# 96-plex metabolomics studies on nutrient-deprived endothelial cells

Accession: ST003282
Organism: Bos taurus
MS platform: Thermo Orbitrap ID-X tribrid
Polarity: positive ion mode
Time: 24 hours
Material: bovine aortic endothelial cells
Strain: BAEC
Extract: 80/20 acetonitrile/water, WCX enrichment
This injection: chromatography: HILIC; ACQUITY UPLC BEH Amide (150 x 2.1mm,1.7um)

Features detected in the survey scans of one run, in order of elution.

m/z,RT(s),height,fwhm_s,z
229.159,288,5.9e5,8,-
227.297,288,4.1e5,5,-
225.266,288,1.5e5,5,-
224.279,288,1.4e5,5,-
222.268,288,1.3e5,5,-
229.148,288,1.0e5,6,-
243.208,289,3.9e5,5,1
242.205,289,3.6e5,5,-
244.228,289,3.4e5,6,-
245.249,289,3.4e5,6,-
242.287,289,2.5e5,6,-
242.215,289,2.1e5,6,-
244.238,289,1.5e5,5,-
245.219,289,1.4e5,6,-
244.201,289,1.1e5,6,-
243.243,289,1.1e5,6,-
240.664,340,1.4e5,6,-
241.167,341,2.7e5,4,-
240.665,341,1.1e5,9,-
244.291,345,1.1e5,7,-
241.168,348,1.5e5,6,2
241.258,350,1.8e5,5,1
244.283,351,1.3e5,6,-
244.268,351,1.1e5,8,1
241.267,352,1.4e5,8,-
244.291,352,1.2e5,4,-
242.256,353,1.7e5,9,-
241.025,354,2.5e5,8,-
240.272,356,1.2e5,6,-
241.271,358,8.3e5,4,-
241.025,358,2.5e5,7,-
241.284,359,1.5e5,4,-
240.264,360,1.8e5,5,-
241.280,362,2.8e5,6,-
240.276,364,1.3e5,20,-
243.279,365,2.8e5,4,-
241.218,367,2.5e5,7,-
243.165,367,1.4e5,6,-
241.281,368,3.3e5,10,-
241.218,370,3.4e5,7,-
